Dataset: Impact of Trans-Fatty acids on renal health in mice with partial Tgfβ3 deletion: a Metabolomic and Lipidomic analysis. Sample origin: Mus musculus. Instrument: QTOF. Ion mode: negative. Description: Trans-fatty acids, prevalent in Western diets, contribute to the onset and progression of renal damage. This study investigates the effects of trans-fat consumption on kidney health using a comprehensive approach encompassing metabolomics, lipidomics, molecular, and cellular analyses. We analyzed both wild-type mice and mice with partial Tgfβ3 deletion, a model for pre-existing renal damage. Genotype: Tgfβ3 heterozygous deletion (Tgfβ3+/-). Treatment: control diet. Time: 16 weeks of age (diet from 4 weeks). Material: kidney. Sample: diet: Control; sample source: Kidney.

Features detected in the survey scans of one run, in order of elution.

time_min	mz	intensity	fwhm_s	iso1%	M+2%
33.54	938.933	3.5e3	15	-	-
33.54	1038.927	2.1e3	11	-	-
33.54	900.949	1.9e3	62	-	-
33.54	198.892	1.7e3	13	-	-
33.54	213.916	1.7e3	13	-	-
33.54	215.867	1.3e3	14	-	-
33.54	574.963	1.2e3	16	-	-
33.54	1065.990	1.0e3	6	-	-
33.54	1088.926	9.3e2	9	-	-
33.56	840.955	3.7e3	7	-	-
33.56	790.958	3.6e3	6	-	-
33.56	522.965	3.5e3	6	-	-
33.56	722.952	3.4e3	7	-	-
33.56	428.978	3.4e3	7	-	-
33.56	622.958	3.3e3	6	-	-
33.56	672.955	3.2e3	8	-	-
33.56	772.948	3.2e3	8	-	-
33.56	640.968	3.1e3	6	-	-
33.56	822.945	3.1e3	10	-	-
33.56	572.962	3.0e3	6	-	-
33.56	690.965	2.9e3	6	-	-
33.56	422.972	2.9e3	7	-	-
33.56	872.942	2.8e3	10	-	-
33.56	472.967	2.7e3	6	-	-
33.56	258.982	2.6e3	8	-	-
33.56	654.983	2.5e3	6	-	-
33.56	754.976	2.4e3	8	-	-
33.56	372.974	2.3e3	8	-	-
33.56	478.975	2.3e3	8	-	-
33.56	528.972	2.3e3	7	-	-
33.56	704.980	2.2e3	9	-	-
33.56	628.965	2.1e3	7	-	-
33.56	972.934	2.0e3	14	-	-
33.56	578.968	2.0e3	8	-	-
33.56	590.971	2.0e3	5	-	-
33.56	678.961	1.8e3	8	-	-
33.56	203.890	1.7e3	9	-	-
33.56	1022.931	1.7e3	62	-	-
33.56	728.958	1.7e3	9	-	-
33.56	123.901	1.6e3	12	-	-
33.56	322.977	1.6e3	4	-	-
33.56	308.980	1.5e3	7	-	-
33.56	778.958	1.5e3	5	-	-
33.56	524.968	1.5e3	13	-	-
33.56	197.890	1.5e3	14	-	-
33.56	109.903	1.4e3	10	-	-
33.56	1115.989	1.3e3	13	-	-
33.56	551.866	1.3e3	4	-	-
33.56	828.952	1.3e3	8	-	-
33.56	1019.956	1.2e3	19	-	-
33.56	1165.986	1.0e3	50	-	-
33.58	940.948	3.7e3	8	-	-
33.58	740.961	3.4e3	7	-	-
33.58	296.990	3.1e3	7	-	-
33.58	990.945	3.0e3	8	-	-
33.58	208.985	2.9e3	12	-	-
33.58	240.856	2.7e3	7	-	-
33.58	1040.941	2.5e3	9	-	-
33.58	922.938	2.3e3	12	-	-
33.58	294.987	2.0e3	7	-	-
33.58	804.973	1.9e3	8	-	-
33.58	501.870	1.8e3	8	-	-
33.58	247.878	1.8e3	4	-	-
33.58	401.877	1.6e3	4	-	-
33.58	1090.938	1.5e3	12	-	-
33.58	554.988	1.5e3	4	-	-
33.58	451.873	1.5e3	5	-	-
33.58	124.889	1.4e3	9	-	-
33.58	269.877	1.3e3	4	-	-
33.58	954.962	1.3e3	17	-	-
33.58	312.984	1.2e3	7	-	-
33.58	450.975	1.2e3	10	-	-
33.58	249.875	1.2e3	4	-	-
33.58	88.934	1.1e3	7	-	-
33.58	236.864	1.1e3	9	-	-
33.59	218.889	3.5e3	9	-	-
33.59	650.965	3.4e3	28	-	-
33.59	550.973	3.4e3	11	-	-
33.59	146.869	3.4e3	6	-	-
33.59	293.900	3.4e3	5	-	-
33.59	122.895	3.2e3	10	-	-
33.59	94.981	3.2e3	6	-	-
33.59	207.836	3.1e3	9	-	-
33.59	166.834	3.1e3	4	-	-
33.59	166.866	2.9e3	11	-	-
33.59	187.862	2.7e3	8	-	-
33.59	367.920	2.6e3	6	-	-
33.59	176.837	2.3e3	4	-	-
33.59	95.953	2.2e3	10	-	-
33.59	557.815	2.2e3	4	-	-
33.59	500.975	2.0e3	9	-	-
33.59	189.860	1.8e3	5	-	-
33.59	854.969	1.7e3	12	-	-
33.59	366.920	1.7e3	4	-	-
33.59	191.860	1.7e3	8	-	-
33.59	139.007	1.7e3	7	-	-
33.59	203.956	1.5e3	13	-	-
33.59	904.965	1.4e3	17	-	-
33.59	167.874	1.2e3	4	-	-
33.59	297.827	1.1e3	15	-	-
33.61	183.923	3.4e3	12	-	-
33.61	700.962	3.4e3	19	-	-
33.61	268.983	2.4e3	23	-	-
33.61	397.227	1.9e3	12	-	-
33.61	292.903	1.9e3	5	-	-
33.61	318.980	1.5e3	15	-	-
33.61	171.820	1.4e3	10	-	-
33.61	441.941	1.3e3	5	-	-
33.61	437.946	1.3e3	5	-	-
33.61	184.877	1.2e3	6	-	-
33.61	142.875	1.2e3	4	-	-
33.61	345.959	1.0e3	15	-	-
33.61	441.254	9.8e2	7	-	-
33.61	197.028	9.1e2	11	-	-
33.63	218.986	3.4e3	25	-	-
33.63	265.000	2.2e3	12	-	-
33.63	337.206	2.0e3	13	-	-
33.63	182.917	2.0e3	17	-	-
33.63	226.922	1.8e3	11	-	-
33.63	257.935	1.1e3	10	-	-
33.63	298.157	9.7e2	17	-	-
33.64	426.969	3.6e3	14	-	-
33.64	227.913	2.0e3	15	-	-
33.64	371.958	1.3e3	11	-	-
33.64	889.939	1.1e3	11	-	-
33.66	451.970	1.5e3	14	-	-
33.66	377.949	1.4e3	18	-	-
33.66	449.971	1.4e3	16	-	-
33.66	720.956	1.2e3	14	-	-
33.68	248.963	1.6e3	42	-	-
33.68	189.932	1.3e3	13	-	-
33.68	258.915	9.6e2	13	-	-
33.68	323.128	8.8e2	31	-	-
33.69	336.859	1.3e3	11	-	-
33.69	406.862	1.0e3	25	-	-
33.71	269.131	2.2e3	24	-	-
33.71	221.025	1.4e3	47	-	-
33.71	426.891	1.2e3	128	-	-
33.71	670.960	1.2e3	14	-	-
33.71	158.940	1.1e3	45	-	-
33.71	177.956	1.1e3	27	-	-
33.71	147.941	1.0e3	20	-	-
33.71	400.972	1.0e3	30	-	-
33.71	620.962	9.9e2	16	-	-
33.71	520.969	9.8e2	10	-	-
33.74	186.934	1.6e3	30	-	-
33.74	482.816	1.3e3	44	-	-
33.74	202.929	1.2e3	42	-	-
33.74	97.005	1.0e3	65	-	-
33.74	212.982	1.0e3	31	-	-
33.74	162.933	9.7e2	37	-	-
33.74	500.965	8.9e2	11	-	-
33.76	123.005	3.6e3	38	-	-
33.76	455.801	1.0e3	31	-	-
33.76	239.017	9.7e2	59	-	-
33.78	218.869	3.7e3	62	-	-
33.78	134.914	1.2e3	25	-	-
33.78	268.897	1.1e3	16	-	-
33.78	216.949	8.9e2	27	-	-
33.79	174.878	3.1e3	49	-	-
33.79	183.008	2.6e3	100	-	-
33.79	281.967	2.2e3	8	-	-
33.79	310.986	1.2e3	15	-	-
33.79	253.999	1.0e3	31	-	-
33.79	305.862	9.3e2	59	-	-
33.81	208.915	1.3e3	45	-	-
33.81	224.908	1.2e3	26	-	-
33.81	264.905	1.1e3	70	-	-
33.81	134.968	1.1e3	32	-	-
33.81	74.954	9.0e2	7	-	-
33.83	262.859	3.1e3	61	-	-
33.83	130.889	2.1e3	64	-	-
33.83	366.907	1.3e3	51	-	-
33.84	105.014	1.9e3	38	-	-
33.84	119.010	1.8e3	58	-	-
33.84	144.944	1.4e3	32	-	-
33.84	178.957	1.3e3	46	-	-
33.84	332.175	1.1e3	80	-	-
33.84	195.026	1.1e3	42	-	-
33.84	86.954	1.1e3	27	-	-
33.84	144.959	1.0e3	48	-	-
33.84	140.942	9.6e2	10	-	-
33.84	420.848	9.2e2	7	-	-
33.86	90.998	3.0e3	70	-	-
33.86	152.994	1.9e3	33	-	-
33.86	66.995	1.4e3	79	-	-
33.86	225.001	1.3e3	86	-	-
33.88	227.999	2.1e3	74	-	-
33.88	253.922	1.8e3	29	-	-
33.88	132.941	1.1e3	44	-	-
33.89	297.903	1.5e3	34	-	-
33.89	207.975	1.3e3	19	-	-
33.91	146.955	3.4e3	22	-	-
33.91	310.965	2.2e3	188	-	-
33.91	350.861	1.0e3	47	-	-
33.91	209.006	1.0e3	26	-	-
33.91	146.883	9.5e2	57	-	-
33.91	207.991	9.4e2	67	-	-
33.91	283.923	9.2e2	35	-	-
33.93	283.009	1.2e3	136	-	-
33.93	292.889	1.1e3	21	-	-
33.93	353.860	1.1e3	32	-	-
33.93	222.972	9.7e2	6	-	-
33.94	311.963	1.5e3	63	-	-
33.94	291.884	1.1e3	40	-	-
33.94	238.950	1.0e3	21	-	-
33.96	239.907	1.4e3	20	-	-
33.96	117.934	1.2e3	52	-	-
33.96	237.978	1.2e3	116	-	-
33.96	230.012	1.1e3	119	-	-
33.98	179.911	1.2e3	40	-	-
33.99	221.968	1.9e3	78	-	-
33.99	162.951	1.1e3	32	-	-
34.01	258.935	1.5e3	26	-	-
34.03	420.845	1.3e3	66	-	-
34.03	327.971	1.1e3	61	-	-
34.03	323.905	9.2e2	10	-	-
34.04	281.973	2.2e3	6	-	-
34.06	307.969	1.2e3	72	-	-
34.06	172.966	1.1e3	42	-	-
34.09	233.948	1.1e3	29	-	-
34.09	356.988	1.0e3	123	-	-
34.09	182.979	1.0e3	10	-	-
34.14	255.944	1.2e3	34	-	-
34.16	124.946	1.0e3	14	-	-
34.16	358.957	9.4e2	24	-	-
34.18	278.853	9.3e2	71	-	-
34.19	281.969	2.9e3	149	-	-
34.19	177.976	1.1e3	32	-	-
34.19	345.957	9.3e2	150	-	-
34.21	297.906	1.2e3	17	-	-
34.21	256.953	1.0e3	39	-	-
34.23	151.890	1.4e3	133	-	-
34.24	330.954	1.5e3	9	-	-
34.28	241.072	1.1e3	37	-	-
34.33	152.994	1.7e3	29	-	-
34.33	310.985	1.3e3	57	-	-
34.33	432.002	1.1e3	85	-	-
34.34	248.583	1.3e3	52	-	-
34.38	146.955	3.0e3	18	-	-
34.39	358.957	1.1e3	12	-	-
34.43	209.005	9.4e2	54	-	-
34.46	330.954	1.7e3	6	-	-
34.48	888.936	3.4e3	54	-	-
34.48	290.969	9.2e2	66	-	-
34.53	262.912	1.3e3	126	-	-
34.53	181.977	1.2e3	55	-	-
34.59	146.955	2.4e3	23	-	-
34.59	184.003	2.0e3	45	27	-
34.61	182.916	1.1e3	54	-	-
34.64	150.914	1.0e3	78	-	-
34.66	330.954	1.9e3	53	-	-
34.68	239.907	1.6e3	9	-	-
34.78	456.009	9.2e2	127	-	-
34.79	253.922	1.5e3	85	-	-
34.79	126.979	1.3e3	38	-	-
34.79	327.970	1.1e3	21	-	-
34.84	292.981	1.5e3	9	-	-
34.86	297.902	1.3e3	41	-	-
34.86	386.984	1.2e3	195	-	-
34.86	310.989	1.2e3	12	-	-
34.99	405.047	9.6e2	57	-	-
35.01	150.980	1.5e3	107	-	-
35.06	152.994	1.3e3	7	-	-
35.06	264.907	9.4e2	13	-	-
35.11	327.969	1.3e3	23	-	-
35.13	221.975	1.3e3	11	-	-
35.13	307.969	8.8e2	69	-	-
35.14	310.986	1.2e3	29	-	-
35.14	248.962	9.5e2	12	-	-
35.16	150.914	1.0e3	72	-	-
35.19	297.906	9.6e2	9	-	-
35.23	146.955	2.4e3	15	-	-
35.24	382.988	8.8e2	42	-	-
35.26	142.897	9.8e2	34	-	-
35.28	300.937	8.9e2	104	-	-
35.31	152.994	1.6e3	53	-	-
35.31	218.885	1.0e3	144	-	-
35.33	255.943	1.3e3	48	-	-
35.33	221.969	1.2e3	8	-	-
35.34	292.984	1.5e3	134	-	-
35.39	255.943	1.2e3	36	-	-
35.41	221.976	1.2e3	6	-	-
35.49	371.956	9.8e2	71	-	-
35.53	384.954	8.8e2	7	-	-
35.54	226.922	8.9e2	163	-	-
35.58	431.995	9.2e2	9	-	-
35.59	430.047	1.1e3	181	-	-
35.61	327.971	1.0e3	38	-	-
35.64	146.955	2.2e3	28	-	-
35.66	182.915	1.0e3	54	-	-
35.68	297.902	9.7e2	11	-	-
35.71	431.977	1.4e3	136	-	-
35.71	432.001	1.3e3	95	-	-
35.73	102.933	1.1e3	15	-	-
35.74	377.049	1.3e3	103	-	-
35.76	311.963	1.2e3	33	-	-
35.81	221.969	1.2e3	26	-	-
35.83	186.934	1.1e3	42	-	-
35.86	938.932	1.8e3	117	-	-
35.86	253.922	1.6e3	43	-	-
35.86	181.977	1.3e3	71	-	-
35.86	248.963	1.1e3	71	-	-
35.96	176.950	9.9e2	35	-	-
35.98	431.996	9.7e2	11	-	-
35.99	151.891	1.1e3	13	-	-
36.03	297.902	1.4e3	24	-	-
36.09	158.949	1.0e3	55	-	-
36.09	289.907	9.5e2	74	-	-
36.09	194.989	9.3e2	67	-	-
36.19	594.963	2.7e3	230	-	-
36.19	151.890	9.9e2	88	-	-
36.23	327.969	9.6e2	29	-	-
36.24	156.998	9.9e2	30	-	-
36.29	304.031	1.5e3	159	-	-
36.29	218.982	1.0e3	48	-	-
36.34	146.955	1.9e3	17	-	-
36.34	221.970	1.2e3	16	-	-
36.39	140.960	1.2e3	17	-	-
36.39	606.049	9.1e2	40	-	-
36.48	297.901	9.4e2	12	-	-
36.49	152.994	1.4e3	63	-	-
36.49	100.953	9.6e2	39	-	-
36.56	310.986	9.8e2	17	-	-
36.56	156.998	9.2e2	47	-	-
36.58	235.925	1.9e3	16	-	-
36.61	311.963	1.1e3	61	-	-
36.66	181.977	1.0e3	20	-	-
36.69	221.974	9.4e2	5	-	-
36.76	329.959	1.5e3	220	-	-
36.79	365.920	1.0e3	56	-	-
36.86	255.943	1.1e3	73	-	-
36.93	102.934	8.9e2	32	-	-
36.94	262.859	1.2e3	9	-	-
36.96	100.953	9.6e2	25	-	-
37.06	262.911	9.3e2	65	-	-
37.11	176.952	8.9e2	6	-	-
37.13	122.950	9.4e2	70	-	-
37.18	235.925	1.6e3	25	-	-
37.24	292.984	1.1e3	16	-	-
37.28	172.966	1.1e3	162	-	-
37.29	181.977	9.7e2	47	-	-
37.31	66.995	1.1e3	8	-	-
37.31	291.883	8.9e2	99	-	-
37.33	221.975	1.0e3	25	-	-
37.34	327.185	1.1e3	183	-	-
37.36	154.991	3.0e3	91	-	-
37.38	239.905	2.0e3	284	-	-
37.38	152.994	1.2e3	10	-	-
37.41	158.949	9.2e2	47	-	-
37.43	100.953	9.9e2	9	-	-
37.43	431.996	8.9e2	9	-	-
37.44	297.903	9.9e2	64	-	-
37.46	235.926	1.9e3	50	-	-
37.46	236.950	1.2e3	4	-	-
37.54	204.958	9.7e2	60	-	-
37.63	292.982	9.9e2	16	-	-
37.66	253.921	1.6e3	178	-	-
37.68	311.961	9.4e2	21	-	-
37.78	102.934	1.1e3	28	-	-
37.78	420.844	9.6e2	46	-	-
37.81	100.953	9.4e2	16	-	-
37.86	292.987	9.9e2	19	-	-
37.94	172.867	9.1e2	58	-	-
37.96	152.994	1.3e3	17	-	-
37.98	102.934	9.0e2	7	-	-
38.06	186.934	9.8e2	70	-	-
38.08	221.972	1.1e3	25	-	-
38.13	181.977	9.1e2	31	-	-
38.14	237.977	9.2e2	22	-	-
38.16	204.957	1.0e3	59	-	-
38.16	248.964	1.0e3	26	-	-
38.19	310.986	9.5e2	32	-	-
38.23	181.992	1.1e3	68	-	-
38.24	236.954	1.3e3	17	-	-
38.28	100.953	1.1e3	11	-	-
38.38	248.965	9.6e2	8	-	-
38.43	292.983	1.1e3	44	-	-
38.43	288.936	9.0e2	148	-	-
38.44	431.977	9.1e2	77	-	-
38.46	235.925	1.6e3	25	-	-
38.48	225.003	1.2e3	163	-	-
38.54	239.907	1.5e3	15	-	-
38.58	221.972	9.8e2	9	-	-
38.59	181.977	9.1e2	26	-	-
38.61	152.995	9.8e2	9	-	-
38.66	100.953	9.2e2	14	-	-
38.69	151.890	1.2e3	41	-	-
38.81	176.954	9.0e2	27	-	-
38.83	221.975	1.0e3	39	-	-
38.84	235.925	1.8e3	5	-	-
38.84	292.982	1.2e3	45	-	-
38.84	218.981	8.9e2	76	-	-
38.88	239.905	1.5e3	42	-	-
39.01	151.888	1.1e3	13	-	-
39.04	154.991	2.1e3	22	-	-
39.18	218.871	1.0e3	7	-	-
39.18	248.964	9.3e2	28	-	-
39.19	176.950	8.9e2	12	-	-
39.26	235.925	1.9e3	12	-	-
39.28	608.040	8.8e2	68	-	-
39.36	327.970	9.0e2	22	-	-
39.44	151.893	9.8e2	11	-	-
39.44	292.985	9.2e2	19	-	-
39.49	152.995	1.1e3	18	-	-
39.54	194.922	9.1e2	11	-	-
39.58	420.846	9.2e2	120	-	-
39.76	221.973	9.4e2	22	-	-
39.78	236.967	9.0e2	6	-	-
39.86	93.035	2.9e3	7	-	-
39.86	100.953	9.2e2	11	-	-
39.88	151.040	1.7e3	8	-	-
39.88	92.027	1.5e3	10	-	-
39.89	349.031	9.6e2	6	-	-
